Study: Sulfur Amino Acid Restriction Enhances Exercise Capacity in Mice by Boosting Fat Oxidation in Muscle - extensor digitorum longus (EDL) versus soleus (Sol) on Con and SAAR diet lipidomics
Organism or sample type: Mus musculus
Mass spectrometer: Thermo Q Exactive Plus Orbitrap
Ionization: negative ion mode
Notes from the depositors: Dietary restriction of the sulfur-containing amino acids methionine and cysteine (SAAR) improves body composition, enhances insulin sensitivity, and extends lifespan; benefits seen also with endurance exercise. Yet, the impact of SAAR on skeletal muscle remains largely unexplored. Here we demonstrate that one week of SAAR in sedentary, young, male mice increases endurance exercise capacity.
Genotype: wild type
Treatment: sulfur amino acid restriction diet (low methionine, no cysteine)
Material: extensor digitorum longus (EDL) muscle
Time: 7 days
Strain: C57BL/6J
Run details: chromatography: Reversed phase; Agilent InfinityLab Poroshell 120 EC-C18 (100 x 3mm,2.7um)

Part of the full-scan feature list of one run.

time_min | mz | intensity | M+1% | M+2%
7.11 | 261.113 | 3.9e5 | - | -
7.11 | 317.176 | 3.3e5 | - | -
7.11 | 387.276 | 2.4e5 | - | -
7.11 | 835.432 | 2.2e5 | - | -
7.11 | 371.163 | 2.0e5 | - | -
7.11 | 492.254 | 1.5e5 | - | -
7.11 | 599.381 | 1.4e5 | - | -
7.13 | 417.227 | 9.6e5 | 22 | -
7.13 | 207.103 | 8.4e5 | - | -
7.13 | 500.058 | 6.7e5 | - | -
7.13 | 220.147 | 6.4e5 | - | -
7.13 | 671.455 | 4.8e5 | - | -
7.13 | 431.221 | 4.8e5 | - | -
7.13 | 251.202 | 4.8e5 | - | -
7.13 | 389.161 | 4.1e5 | - | -
7.13 | 329.153 | 4.0e5 | - | -
7.13 | 331.249 | 3.3e5 | - | -
7.13 | 283.138 | 3.0e5 | - | -
7.13 | 287.129 | 2.9e5 | - | -
7.13 | 429.286 | 2.8e5 | - | -
7.13 | 343.156 | 2.7e5 | - | -
7.13 | 215.129 | 2.5e5 | - | -
7.13 | 207.175 | 2.5e5 | - | -
7.13 | 629.409 | 2.1e5 | - | -
7.13 | 501.344 | 1.7e5 | - | -
7.13 | 609.348 | 1.6e5 | - | -
7.13 | 321.244 | 1.4e5 | - | -
7.13 | 494.069 | 1.2e5 | - | -
7.15 | 401.302 | 7.9e5 | - | -
7.15 | 501.271 | 5.6e5 | - | -
7.15 | 211.053 | 3.0e5 | - | -
7.15 | 225.186 | 2.8e5 | - | -
7.15 | 713.316 | 2.2e5 | - | -
7.15 | 201.150 | 2.2e5 | - | -
7.15 | 535.310 | 2.2e5 | - | -
7.15 | 373.260 | 2.0e5 | - | -
7.15 | 603.337 | 1.9e5 | - | -
7.15 | 330.180 | 1.9e5 | - | -
7.15 | 393.182 | 1.9e5 | - | -
7.15 | 851.428 | 1.7e5 | - | -
7.15 | 404.150 | 1.6e5 | - | -
7.18 | 291.161 | 9.9e5 | 18 | -
7.18 | 337.202 | 8.3e5 | 25 | -
7.18 | 289.145 | 5.5e5 | - | -
7.18 | 235.171 | 5.1e5 | - | -
7.18 | 281.140 | 4.7e5 | - | -
7.18 | 457.200 | 4.2e5 | - | -
7.18 | 591.427 | 3.5e5 | - | -
7.18 | 309.154 | 3.3e5 | - | -
7.18 | 375.218 | 2.5e5 | - | -
7.18 | 511.328 | 2.4e5 | - | -
7.18 | 445.199 | 2.3e5 | - | -
7.18 | 343.132 | 1.6e5 | - | -
7.18 | 398.263 | 1.5e5 | - | -
7.18 | 427.235 | 1.4e5 | - | -
7.20 | 319.192 | 9.5e5 | 23 | -
7.20 | 329.234 | 9.1e5 | 19 | -
7.20 | 347.244 | 4.5e5 | - | -
7.20 | 347.151 | 3.5e5 | - | -
7.20 | 367.178 | 3.0e5 | - | -
7.20 | 299.087 | 3.0e5 | - | -
7.20 | 239.075 | 2.2e5 | - | -
7.20 | 401.197 | 2.2e5 | - | -
7.20 | 221.082 | 1.9e5 | - | -
7.20 | 481.177 | 1.6e5 | - | -
7.20 | 631.369 | 1.5e5 | - | -
7.20 | 366.201 | 1.3e5 | - | -
7.22 | 227.202 | 1.1e6 | 17 | -
7.22 | 309.207 | 9.4e5 | 21 | -
7.22 | 263.129 | 3.4e5 | - | -
7.22 | 379.202 | 2.8e5 | - | -
7.22 | 401.291 | 1.9e5 | - | -
7.25 | 455.302 | 4.6e5 | 34 | -
7.25 | 499.328 | 3.4e5 | - | -
7.25 | 467.244 | 2.2e5 | - | -
7.25 | 541.339 | 2.2e5 | - | -
7.25 | 403.176 | 2.1e5 | - | -
7.25 | 415.212 | 2.0e5 | - | -
7.25 | 265.290 | 1.8e5 | - | -
7.25 | 361.203 | 1.4e5 | - | -
7.25 | 545.333 | 1.2e5 | - | -
7.25 | 567.354 | 1.1e5 | - | -
7.27 | 441.253 | 8.8e5 | 23 | -
7.27 | 411.276 | 3.7e5 | - | -
7.27 | 369.183 | 3.6e5 | - | -
7.27 | 457.318 | 3.4e5 | 33 | -
7.27 | 471.333 | 3.0e5 | - | -
7.27 | 617.357 | 2.8e5 | - | -
7.27 | 494.049 | 2.5e5 | - | -
7.27 | 373.214 | 2.3e5 | - | -
7.27 | 257.095 | 2.1e5 | - | -
7.27 | 379.157 | 2.1e5 | - | -
7.27 | 496.046 | 1.8e5 | - | -
7.27 | 557.370 | 1.4e5 | - | -
7.27 | 453.250 | 1.1e5 | - | -
7.29 | 363.114 | 9.5e5 | 18 | 65
7.29 | 343.249 | 9.4e5 | 20 | -
7.29 | 485.279 | 6.9e5 | - | -
7.29 | 495.333 | 2.6e5 | - | -
7.29 | 451.307 | 2.0e5 | - | -
